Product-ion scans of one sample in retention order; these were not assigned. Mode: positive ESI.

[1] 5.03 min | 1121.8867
| m/z | rel. int. |
|---|---|
| 86.098 | 293 |
| 120.081 | 642 |
| 136.076 | 826 |
| 169.135 | 917 |
| 185.164 | 451 |
| 197.130 | 999 |
| 211.145 | 559 |
| 213.161 | 664 |
| 226.119 | 306 |
| 231.172 | 797 |
| 258.108 | 499 |
| 292.130 | 564 |
| 310.215 | 900 |
| 354.217 | 351 |
| 409.284 | 320 |
| 421.172 | 535 |
| 441.309 | 944 |
| 615.872 | 404 |
| 616.375 | 326 |
| 673.365 | 288 |
| 730.954 | 952 |
| 731.456 | 805 |
| 731.961 | 333 |
| 744.084 | 485 |
| 744.419 | 376 |
| 793.104 | 332 |
| 830.461 | 280 |
| 830.797 | 375 |
| 868.493 | 398 |
| 868.827 | 286 |
| 1008.219 | 295 |
| 1008.547 | 553 |
| 1008.883 | 623 |
| 1009.218 | 311 |
| 1094.674 | 520 |
| 1095.684 | 309 |

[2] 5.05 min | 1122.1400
| m/z | rel. int. |
|---|---|
| 86.097 | 438 |
| 120.080 | 750 |
| 136.076 | 687 |
| 169.134 | 879 |
| 185.166 | 519 |
| 197.130 | 999 |
| 211.145 | 306 |
| 213.161 | 715 |
| 231.171 | 664 |
| 258.110 | 487 |
| 292.131 | 645 |
| 310.214 | 922 |
| 324.231 | 293 |
| 354.217 | 301 |
| 409.283 | 291 |
| 421.173 | 583 |
| 441.312 | 819 |
| 615.874 | 341 |
| 616.374 | 327 |
| 672.417 | 306 |
| 730.958 | 850 |
| 731.454 | 705 |
| 731.960 | 293 |
| 743.749 | 304 |
| 744.079 | 582 |
| 744.418 | 367 |
| 792.765 | 292 |
| 793.103 | 315 |
| 830.798 | 400 |
| 868.493 | 275 |
| 1008.550 | 436 |
| 1008.881 | 477 |
| 1009.215 | 347 |
| 1094.680 | 524 |
| 1095.685 | 340 |
| 1116.124 | 283 |

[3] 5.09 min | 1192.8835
| m/z | rel. int. |
|---|---|
| 105.066 | 129 |
| 181.062 | 98 |
| 187.106 | 65 |
| 188.104 | 82 |
| 197.129 | 49 |
| 199.069 | 91 |
| 216.099 | 702 |
| 217.098 | 60 |
| 278.154 | 57 |
| 285.120 | 263 |
| 295.176 | 67 |
| 296.163 | 68 |
| 303.132 | 325 |
| 323.171 | 143 |
| 388.223 | 67 |
| 392.193 | 138 |
| 395.230 | 108 |
| 398.204 | 163 |
| 410.205 | 147 |
| 416.213 | 74 |
| 463.274 | 46 |
| 481.279 | 56 |
| 491.264 | 183 |
| 492.263 | 68 |
| 499.247 | 82 |
| 509.275 | 103 |
| 517.265 | 152 |
| 526.271 | 93 |
| 543.314 | 138 |
| 612.340 | 53 |
| 623.347 | 61 |
| 640.370 | 999 |
| 641.369 | 283 |
| 642.375 | 92 |
| 673.341 | 67 |
| 787.438 | 72 |

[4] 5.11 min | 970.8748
| m/z | rel. int. |
|---|---|
| 86.097 | 276 |
| 136.076 | 328 |
| 169.135 | 418 |
| 183.150 | 467 |
| 197.130 | 375 |
| 211.145 | 481 |
| 219.081 | 496 |
| 231.171 | 999 |
| 247.075 | 298 |
| 258.109 | 230 |
| 292.131 | 274 |
| 310.214 | 223 |
| 324.229 | 219 |
| 339.204 | 664 |
| 344.127 | 276 |
| 410.241 | 371 |
| 421.175 | 213 |
| 441.310 | 468 |
| 457.212 | 229 |
| 547.841 | 160 |
| 585.271 | 182 |
| 615.867 | 213 |
| 616.375 | 204 |
| 656.311 | 568 |
| 657.315 | 169 |
| 670.394 | 254 |
| 672.417 | 182 |
| 730.945 | 235 |
| 731.459 | 329 |
| 731.955 | 172 |
| 783.480 | 274 |
| 803.373 | 376 |
| 864.511 | 177 |
| 916.462 | 383 |
| 917.454 | 167 |
| 921.532 | 172 |

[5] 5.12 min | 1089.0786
| m/z | rel. int. |
|---|---|
| 120.081 | 304 |
| 187.110 | 109 |
| 187.145 | 227 |
| 212.143 | 168 |
| 215.139 | 207 |
| 216.100 | 106 |
| 219.137 | 196 |
| 226.120 | 191 |
| 231.170 | 109 |
| 295.141 | 136 |
| 296.161 | 178 |
| 313.155 | 133 |
| 323.173 | 688 |
| 324.180 | 140 |
| 367.236 | 149 |
| 377.221 | 103 |
| 382.209 | 145 |
| 392.194 | 815 |
| 393.199 | 166 |
| 394.208 | 105 |
| 395.231 | 188 |
| 410.205 | 467 |
| 411.211 | 156 |
| 481.276 | 149 |
| 491.263 | 436 |
| 492.267 | 187 |
| 498.277 | 110 |
| 509.274 | 223 |
| 526.268 | 230 |
| 527.281 | 139 |
| 543.319 | 141 |
| 640.366 | 999 |
| 641.367 | 324 |
| 673.340 | 118 |
| 840.481 | 178 |
| 841.491 | 124 |

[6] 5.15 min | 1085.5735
| m/z | rel. int. |
|---|---|
| 120.080 | 382 |
| 132.101 | 117 |
| 159.113 | 121 |
| 187.109 | 118 |
| 187.145 | 202 |
| 201.125 | 138 |
| 212.141 | 179 |
| 215.141 | 209 |
| 219.134 | 155 |
| 226.118 | 206 |
| 295.144 | 175 |
| 295.177 | 215 |
| 313.151 | 202 |
| 323.174 | 649 |
| 332.220 | 121 |
| 367.235 | 120 |
| 392.194 | 952 |
| 393.195 | 195 |
| 394.213 | 149 |
| 395.230 | 233 |
| 410.205 | 584 |
| 411.208 | 268 |
| 481.282 | 143 |
| 491.261 | 719 |
| 492.262 | 167 |
| 509.273 | 280 |
| 526.271 | 320 |
| 543.315 | 126 |
| 622.356 | 162 |
| 640.369 | 999 |
| 641.373 | 303 |
| 673.340 | 187 |
| 840.484 | 381 |
| 841.486 | 212 |
| 922.461 | 156 |
| 942.485 | 201 |

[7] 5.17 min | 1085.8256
| m/z | rel. int. |
|---|---|
| 120.081 | 412 |
| 187.110 | 152 |
| 187.147 | 235 |
| 201.123 | 118 |
| 212.141 | 122 |
| 215.141 | 126 |
| 219.134 | 238 |
| 226.122 | 203 |
| 295.144 | 156 |
| 296.160 | 253 |
| 305.162 | 124 |
| 313.151 | 145 |
| 323.173 | 725 |
| 324.178 | 153 |
| 367.235 | 139 |
| 377.218 | 174 |
| 392.194 | 999 |
| 393.196 | 217 |
| 395.230 | 301 |
| 410.208 | 611 |
| 411.209 | 154 |
| 463.271 | 200 |
| 481.275 | 143 |
| 491.262 | 691 |
| 492.268 | 215 |
| 509.272 | 268 |
| 526.273 | 226 |
| 622.356 | 186 |
| 640.368 | 817 |
| 641.372 | 245 |
| 673.341 | 227 |
| 840.486 | 397 |
| 841.491 | 223 |
| 922.467 | 127 |
| 942.822 | 167 |
| 1074.571 | 155 |

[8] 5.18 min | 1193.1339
| m/z | rel. int. |
|---|---|
| 105.066 | 182 |
| 120.083 | 89 |
| 159.112 | 94 |
| 187.109 | 68 |
| 188.104 | 74 |
| 199.073 | 104 |
| 216.099 | 592 |
| 226.116 | 78 |
| 245.130 | 91 |
| 285.121 | 239 |
| 302.175 | 59 |
| 303.133 | 253 |
| 313.152 | 103 |
| 323.174 | 228 |
| 367.234 | 90 |
| 392.196 | 172 |
| 395.231 | 155 |
| 398.204 | 162 |
| 410.208 | 277 |
| 411.210 | 77 |
| 412.221 | 63 |
| 413.205 | 70 |
| 463.267 | 72 |
| 475.220 | 64 |
| 481.272 | 57 |
| 491.259 | 197 |
| 499.251 | 130 |
| 509.274 | 145 |
| 517.275 | 82 |
| 526.272 | 118 |
| 543.316 | 99 |
| 623.306 | 59 |
| 640.369 | 999 |
| 641.371 | 310 |
| 642.378 | 99 |
| 673.338 | 122 |

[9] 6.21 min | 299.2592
| m/z | rel. int. |
|---|---|
| 79.055 | 35 |
| 81.070 | 41 |
| 82.064 | 21 |
| 83.087 | 32 |
| 93.070 | 25 |
| 95.085 | 69 |
| 96.082 | 29 |
| 107.087 | 22 |
| 109.103 | 40 |
| 252.270 | 418 |
| 253.274 | 56 |
| 262.251 | 21 |
| 264.270 | 401 |
| 265.272 | 66 |
| 282.281 | 999 |
| 283.284 | 183 |

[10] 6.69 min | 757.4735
| m/z | rel. int. |
|---|---|
| 757.472 | 999 |

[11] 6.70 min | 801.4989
| m/z | rel. int. |
|---|---|
| 801.499 | 999 |

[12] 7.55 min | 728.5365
| m/z | rel. int. |
|---|---|
| 112.028 | 24 |
| 149.012 | 29 |
| 197.121 | 81 |
| 206.126 | 109 |
| 243.144 | 212 |
| 263.238 | 29 |
| 337.206 | 79 |
| 374.259 | 999 |
| 374.761 | 497 |
| 375.262 | 145 |
| 375.763 | 29 |
| 376.257 | 22 |
| 377.268 | 768 |
| 378.271 | 122 |
| 393.233 | 24 |

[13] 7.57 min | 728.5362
| m/z | rel. int. |
|---|---|
| 112.028 | 25 |
| 131.002 | 21 |
| 149.013 | 28 |
| 197.121 | 96 |
| 206.125 | 121 |
| 243.144 | 217 |
| 263.237 | 32 |
| 337.207 | 79 |
| 374.259 | 950 |
| 374.761 | 478 |
| 375.262 | 121 |
| 375.763 | 27 |
| 376.258 | 21 |
| 377.268 | 999 |
| 378.271 | 148 |
| 393.233 | 24 |

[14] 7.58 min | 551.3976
| m/z | rel. int. |
|---|---|
| 81.070 | 32 |
| 95.087 | 56 |
| 109.101 | 38 |
| 112.029 | 267 |
| 119.085 | 31 |
| 121.032 | 72 |
| 121.101 | 24 |
| 123.115 | 54 |
| 131.001 | 340 |
| 133.100 | 28 |
| 137.133 | 30 |
| 149.012 | 457 |
| 161.133 | 29 |
| 167.023 | 188 |
| 175.148 | 48 |
| 185.034 | 28 |
| 197.121 | 407 |
| 206.125 | 522 |
| 223.049 | 127 |
| 243.145 | 556 |
| 245.231 | 49 |
| 263.240 | 206 |
| 319.196 | 228 |
| 320.197 | 28 |
| 337.207 | 913 |
| 337.278 | 38 |
| 338.210 | 161 |
| 355.219 | 106 |
| 356.219 | 26 |
| 374.259 | 999 |
| 374.761 | 626 |
| 375.261 | 160 |
| 375.760 | 38 |
| 376.258 | 28 |
| 393.233 | 85 |
| 394.234 | 26 |

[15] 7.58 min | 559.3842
| m/z | rel. int. |
|---|---|
| 81.069 | 26 |
| 95.086 | 37 |
| 97.101 | 41 |
| 107.086 | 29 |
| 121.098 | 30 |
| 133.101 | 28 |
| 147.116 | 36 |
| 161.133 | 25 |
| 164.986 | 28 |
| 175.146 | 26 |
| 239.024 | 25 |
| 245.229 | 79 |
| 263.237 | 155 |
| 264.241 | 52 |
| 319.195 | 29 |
| 333.155 | 150 |
| 335.168 | 999 |
| 336.172 | 198 |
| 337.177 | 43 |
| 337.202 | 57 |
| 337.276 | 84 |
| 351.165 | 118 |
| 353.179 | 96 |
| 354.182 | 43 |
| 383.209 | 33 |
| 409.206 | 181 |
| 410.210 | 47 |

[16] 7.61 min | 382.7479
| m/z | rel. int. |
|---|---|
| 95.086 | 55 |
| 135.116 | 63 |
| 145.043 | 69 |
| 255.071 | 61 |
| 263.242 | 125 |
| 269.083 | 56 |
| 283.116 | 94 |
| 324.329 | 109 |
| 331.131 | 120 |
| 333.152 | 253 |
| 335.166 | 999 |
| 336.167 | 190 |
| 351.164 | 192 |
| 353.178 | 139 |

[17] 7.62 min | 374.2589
| m/z | rel. int. |
|---|---|
| 81.070 | 48 |
| 93.070 | 22 |
| 95.086 | 69 |
| 107.084 | 20 |
| 109.101 | 25 |
| 112.028 | 32 |
| 112.992 | 20 |
| 121.101 | 26 |
| 123.116 | 31 |
| 131.002 | 214 |
| 133.101 | 34 |
| 135.116 | 25 |
| 147.117 | 21 |
| 149.012 | 233 |
| 149.133 | 27 |
| 167.023 | 136 |
| 197.121 | 89 |
| 206.125 | 38 |
| 223.050 | 32 |
| 263.238 | 57 |
| 319.195 | 154 |
| 320.199 | 40 |
| 337.206 | 999 |
| 338.210 | 197 |
| 339.213 | 30 |
| 341.198 | 26 |
| 355.218 | 133 |
| 356.223 | 34 |

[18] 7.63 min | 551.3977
| m/z | rel. int. |
|---|---|
| 95.085 | 32 |
| 109.101 | 36 |
| 123.117 | 31 |
| 131.001 | 126 |
| 147.117 | 20 |
| 149.012 | 158 |
| 167.023 | 77 |
| 175.149 | 22 |
| 197.121 | 248 |
| 206.125 | 288 |
| 243.144 | 147 |
| 263.239 | 94 |
| 319.194 | 111 |
| 320.198 | 28 |
| 337.206 | 561 |
| 337.274 | 61 |
| 338.210 | 127 |
| 339.214 | 22 |
| 355.216 | 98 |
| 374.259 | 999 |
| 374.761 | 476 |
| 375.262 | 141 |
| 375.761 | 27 |
| 376.256 | 27 |
| 393.233 | 74 |

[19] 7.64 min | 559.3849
| m/z | rel. int. |
|---|---|
| 95.086 | 42 |
| 109.102 | 43 |
| 121.102 | 34 |
| 123.116 | 45 |
| 135.117 | 22 |
| 137.133 | 36 |
| 147.120 | 24 |
| 161.133 | 28 |
| 163.148 | 21 |
| 245.227 | 74 |
| 263.237 | 195 |
| 264.243 | 23 |
| 331.139 | 22 |
| 333.156 | 124 |
| 334.158 | 36 |
| 335.168 | 999 |
| 336.171 | 212 |
| 337.174 | 37 |
| 337.277 | 96 |
| 338.276 | 23 |
| 351.168 | 33 |
| 353.179 | 172 |
| 354.181 | 32 |
| 391.193 | 22 |
| 409.205 | 155 |
| 410.210 | 28 |
| 411.205 | 33 |

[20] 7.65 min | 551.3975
| m/z | rel. int. |
|---|---|
| 81.070 | 37 |
| 95.085 | 57 |
| 109.100 | 28 |
| 112.028 | 21 |
| 123.118 | 45 |
| 131.002 | 176 |
| 133.101 | 30 |
| 135.116 | 21 |
| 149.012 | 265 |
| 161.133 | 21 |
| 167.024 | 113 |
| 175.149 | 23 |
| 197.120 | 300 |
| 206.126 | 302 |
| 223.049 | 38 |
| 243.143 | 137 |
| 263.237 | 141 |
| 264.241 | 27 |
| 319.195 | 168 |
| 320.199 | 39 |
| 337.206 | 791 |
| 337.276 | 63 |
| 338.209 | 149 |
| 341.201 | 22 |
| 355.218 | 96 |
| 356.219 | 23 |
| 374.259 | 999 |
| 374.760 | 463 |
| 375.263 | 123 |
| 375.762 | 27 |
| 376.255 | 25 |
| 393.230 | 73 |

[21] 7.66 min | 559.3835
| m/z | rel. int. |
|---|---|
| 81.070 | 41 |
| 95.087 | 42 |
| 107.086 | 20 |
| 109.100 | 23 |
| 121.101 | 22 |
| 123.115 | 34 |
| 137.133 | 41 |
| 147.118 | 25 |
| 149.132 | 48 |
| 161.135 | 22 |
| 163.149 | 21 |
| 175.150 | 33 |
| 245.230 | 59 |
| 246.229 | 21 |
| 263.236 | 179 |
| 264.242 | 32 |
| 331.137 | 21 |
| 333.156 | 116 |
| 334.164 | 42 |
| 335.168 | 999 |
| 336.172 | 250 |
| 337.174 | 22 |
| 337.275 | 81 |
| 351.165 | 71 |
| 353.177 | 150 |
| 354.180 | 22 |
| 376.196 | 24 |
| 391.199 | 22 |
| 409.202 | 122 |
| 410.208 | 34 |

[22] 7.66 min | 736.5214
| m/z | rel. int. |
|---|---|
| 95.086 | 34 |
| 109.103 | 41 |
| 123.117 | 62 |
| 133.101 | 46 |
| 137.133 | 27 |
| 147.116 | 31 |
| 149.132 | 32 |
| 161.132 | 26 |
| 165.165 | 26 |
| 175.150 | 41 |
| 245.227 | 167 |
| 246.228 | 28 |
| 263.237 | 454 |
| 264.241 | 59 |
| 333.173 | 86 |
| 334.177 | 41 |
| 335.168 | 999 |
| 336.170 | 256 |
| 337.172 | 32 |
| 337.274 | 167 |
| 338.282 | 58 |
| 353.180 | 153 |
| 354.184 | 28 |
| 377.268 | 350 |
| 378.271 | 549 |
| 379.274 | 291 |
| 380.275 | 38 |
| 382.245 | 33 |
| 383.254 | 29 |
| 391.193 | 31 |
| 392.197 | 22 |
| 407.210 | 32 |
| 409.205 | 455 |
| 410.209 | 120 |
| 411.204 | 85 |
| 413.197 | 21 |

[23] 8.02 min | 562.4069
| m/z | rel. int. |
|---|---|
| 95.085 | 44 |
| 109.101 | 48 |
| 121.101 | 64 |
| 135.117 | 74 |
| 149.130 | 28 |
| 153.126 | 28 |
| 164.984 | 31 |
| 239.022 | 79 |
| 241.022 | 61 |
| 243.017 | 24 |
| 245.031 | 29 |
| 247.243 | 85 |
| 253.140 | 24 |
| 265.254 | 217 |
| 266.256 | 37 |
| 335.170 | 55 |
| 337.183 | 203 |
| 338.190 | 49 |
| 339.290 | 94 |
| 340.288 | 21 |
| 353.191 | 55 |
| 354.195 | 65 |
| 355.194 | 999 |
| 356.199 | 180 |
| 357.197 | 36 |
| 385.261 | 39 |
| 393.214 | 25 |
| 411.220 | 344 |
| 412.224 | 106 |
| 413.221 | 95 |

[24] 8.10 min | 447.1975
| m/z | rel. int. |
|---|---|
| 120.914 | 36 |
| 146.973 | 38 |
| 152.938 | 27 |
| 164.942 | 68 |
| 164.985 | 142 |
| 166.938 | 34 |
| 166.989 | 33 |
| 180.954 | 63 |
| 182.951 | 999 |
| 184.949 | 241 |
| 200.960 | 134 |
| 202.959 | 79 |
| 335.164 | 62 |
| 337.179 | 91 |
| 339.287 | 129 |
| 340.291 | 44 |
| 353.192 | 47 |
| 355.194 | 422 |
| 356.198 | 114 |
| 357.193 | 37 |
| 411.221 | 26 |

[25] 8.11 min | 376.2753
| m/z | rel. int. |
|---|---|
| 81.069 | 30 |
| 97.099 | 35 |
| 107.087 | 36 |
| 109.102 | 42 |
| 112.029 | 110 |
| 112.992 | 47 |
| 121.030 | 27 |
| 121.101 | 78 |
| 131.002 | 233 |
| 135.116 | 43 |
| 149.012 | 211 |
| 167.023 | 124 |
| 207.133 | 44 |
| 223.050 | 73 |
| 244.150 | 27 |
| 247.244 | 43 |
| 321.212 | 182 |
| 322.209 | 46 |
| 339.222 | 999 |
| 340.226 | 193 |
| 340.296 | 33 |
| 355.215 | 25 |
| 357.233 | 397 |
| 358.235 | 64 |
| 359.246 | 27 |
| 362.242 | 33 |
| 376.275 | 44 |

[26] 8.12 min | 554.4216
| m/z | rel. int. |
|---|---|
| 83.088 | 31 |
| 95.087 | 33 |
| 112.027 | 84 |
| 121.033 | 31 |
| 121.101 | 49 |
| 131.005 | 27 |
| 135.118 | 28 |
| 149.010 | 110 |
| 165.162 | 31 |
| 167.024 | 55 |
| 198.127 | 31 |
| 207.134 | 123 |
| 216.138 | 26 |
| 223.046 | 135 |
| 244.152 | 409 |
| 265.251 | 47 |
| 266.259 | 27 |
| 321.213 | 47 |
| 339.222 | 615 |
| 339.284 | 47 |
| 340.227 | 107 |
| 340.303 | 27 |
| 341.224 | 29 |
| 357.236 | 201 |
| 358.232 | 52 |
| 376.276 | 999 |
| 376.778 | 586 |
| 377.280 | 126 |
| 377.778 | 33 |
| 378.276 | 35 |
| 395.255 | 34 |
| 396.249 | 31 |
| 413.261 | 64 |

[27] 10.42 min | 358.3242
| m/z | rel. int. |
|---|---|
| 115.962 | 81 |
| 133.974 | 41 |
| 161.090 | 43 |
| 203.143 | 144 |
| 205.162 | 73 |
| 217.163 | 46 |
| 219.175 | 999 |
| 220.177 | 259 |
| 245.189 | 35 |
| 273.224 | 117 |
| 343.302 | 191 |
| 344.303 | 37 |

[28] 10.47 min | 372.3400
| m/z | rel. int. |
|---|---|
| 217.160 | 192 |
| 219.177 | 49 |
| 233.190 | 999 |
| 234.194 | 127 |

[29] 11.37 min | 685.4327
| m/z | rel. int. |
|---|---|
| 190.902 | 23 |
| 685.433 | 999 |

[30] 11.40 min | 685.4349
| m/z | rel. int. |
|---|---|
| 365.105 | 25 |
| 685.435 | 999 |

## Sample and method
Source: Mus musculus
Mass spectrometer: impact
Method: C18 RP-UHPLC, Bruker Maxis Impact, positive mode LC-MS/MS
